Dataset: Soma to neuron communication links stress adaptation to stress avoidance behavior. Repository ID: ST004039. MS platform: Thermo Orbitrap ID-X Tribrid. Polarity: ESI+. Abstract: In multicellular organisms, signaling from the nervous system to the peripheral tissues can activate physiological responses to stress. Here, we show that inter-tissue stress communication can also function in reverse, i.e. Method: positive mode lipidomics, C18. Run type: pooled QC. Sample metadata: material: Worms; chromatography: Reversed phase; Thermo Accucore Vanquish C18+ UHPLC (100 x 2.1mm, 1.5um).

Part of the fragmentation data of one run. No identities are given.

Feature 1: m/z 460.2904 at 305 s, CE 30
strong (>30%): 162.916 135.081 119.086 102.128 100.920 99.044 88.112

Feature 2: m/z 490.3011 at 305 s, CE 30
strong (>30%): 131.840 101.419 92.853 88.112 59.061

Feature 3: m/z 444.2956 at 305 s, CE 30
strong (>30%): 436.411 180.021 102.128 88.112

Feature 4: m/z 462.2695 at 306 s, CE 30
strong (>30%): 157.329 102.128 88.112 58.559

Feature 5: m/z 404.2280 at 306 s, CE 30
strong (>30%): 126.946 123.080 88.112
medium (5-30%): 293.945

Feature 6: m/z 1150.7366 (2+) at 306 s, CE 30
strong (>30%): 1150.735
medium (5-30%): 2116.307 2002.258 1833.136 1043.185 999.648 943.120 942.620 851.555 768.469 668.438 568.364 499.301 485.284 385.270 367.259 302.194 298.202 285.182 284.186 216.123 202.108 166.159
weak (<5%): 1720.071 1719.177 1166.381 769.464 618.410 567.362 546.883 513.820 286.182 217.125 191.045 175.051

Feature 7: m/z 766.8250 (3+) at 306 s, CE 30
strong (>30%): 766.826 216.123 184.073
medium (5-30%): 1880.161 1266.772 1218.526 1151.718 1058.659 1058.162 1002.143 1001.646 1001.103 868.552 851.560 768.474 735.552 695.782 695.451 628.755 628.422 617.912 585.375 574.365 568.361 533.835 533.332 485.288 476.317 432.783 375.767 298.205 285.182 284.186 202.108 185.077 166.159

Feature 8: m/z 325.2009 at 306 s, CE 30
strong (>30%): 123.080 121.102

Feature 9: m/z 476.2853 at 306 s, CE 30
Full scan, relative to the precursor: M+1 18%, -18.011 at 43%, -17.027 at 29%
strong (>30%): 97.065 88.112 74.883 59.061

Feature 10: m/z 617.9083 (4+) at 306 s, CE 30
strong (>30%): 617.908
medium (5-30%): 1061.021 1011.149 868.554 786.227 768.476 585.375 507.002 485.287 433.074 375.766 335.228 334.727 291.784 285.186 202.108

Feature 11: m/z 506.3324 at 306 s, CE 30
strong (>30%): 347.889 88.112 69.915
medium (5-30%): 266.088 107.086 107.016 58.016

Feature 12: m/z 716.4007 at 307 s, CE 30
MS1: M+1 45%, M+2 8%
strong (>30%): 119.085
medium (5-30%): 184.073 133.065
weak (<5%): 132.856 111.044

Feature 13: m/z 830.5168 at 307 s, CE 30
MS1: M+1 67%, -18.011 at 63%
strong (>30%): 184.073
medium (5-30%): 647.463
weak (<5%): 771.455 185.076 184.042 166.160 144.102

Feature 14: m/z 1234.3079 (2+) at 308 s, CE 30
strong (>30%): 1234.312 385.268 184.169
medium (5-30%): 2285.542 2283.454 2003.250 2002.313 1435.918 1434.903 1184.767 1143.214 1084.227 1083.714 1043.696 1003.899 951.628 942.638 750.523 668.691 668.445 485.287 467.348 386.275 377.479 328.635 326.122 302.197 285.184 284.187 243.752 202.108 177.898

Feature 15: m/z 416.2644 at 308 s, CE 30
strong (>30%): 372.147 154.955 119.085 88.112 59.061

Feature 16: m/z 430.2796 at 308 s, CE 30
strong (>30%): 379.920 361.061 303.341 88.112

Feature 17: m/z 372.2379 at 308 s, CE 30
strong (>30%): 129.054 111.044 88.112
medium (5-30%): 314.898 60.030

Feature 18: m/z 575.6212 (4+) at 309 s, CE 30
strong (>30%): 699.413 575.626 544.680 533.346 522.095 521.841 485.292 405.107 391.747 334.730 216.123 202.108
medium (5-30%): 348.304 229.879

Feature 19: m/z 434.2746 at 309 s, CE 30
strong (>30%): 123.842 123.827 107.204 97.545 97.065 88.112 57.504

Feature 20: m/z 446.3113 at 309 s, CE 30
strong (>30%): 169.086 102.128 88.112
medium (5-30%): 271.333 153.137 97.065

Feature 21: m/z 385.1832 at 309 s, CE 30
strong (>30%): 291.801 109.065 88.112 59.060

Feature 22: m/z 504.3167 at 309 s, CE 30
strong (>30%): 461.296 421.884 102.127 88.112
medium (5-30%): 379.112 97.065

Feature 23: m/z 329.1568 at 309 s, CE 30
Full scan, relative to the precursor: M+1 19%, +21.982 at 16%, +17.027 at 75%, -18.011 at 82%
strong (>30%): 329.159 252.077 188.958 109.101 88.966 59.061

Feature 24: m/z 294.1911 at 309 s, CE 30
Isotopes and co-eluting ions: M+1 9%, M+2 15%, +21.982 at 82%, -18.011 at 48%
strong (>30%): 278.796 82.060 64.946 56.922

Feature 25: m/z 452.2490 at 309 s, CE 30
strong (>30%): 432.758 297.104 243.853 133.086 53.953

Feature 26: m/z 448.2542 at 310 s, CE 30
strong (>30%): 123.081 88.112
medium (5-30%): 156.945 101.898 99.044 59.060

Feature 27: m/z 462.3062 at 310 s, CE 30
strong (>30%): 402.336 333.953 99.044 88.112

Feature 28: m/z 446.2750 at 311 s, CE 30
strong (>30%): 88.112
medium (5-30%): 272.544 196.570 157.956 122.571 97.974 78.436 57.821

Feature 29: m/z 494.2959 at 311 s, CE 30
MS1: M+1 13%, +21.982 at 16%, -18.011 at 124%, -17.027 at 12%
strong (>30%): 202.107 123.116 102.128 102.091 97.065 76.091

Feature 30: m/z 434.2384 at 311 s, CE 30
strong (>30%): 356.282 343.022 328.034 239.839 149.023 109.903 97.065 88.112
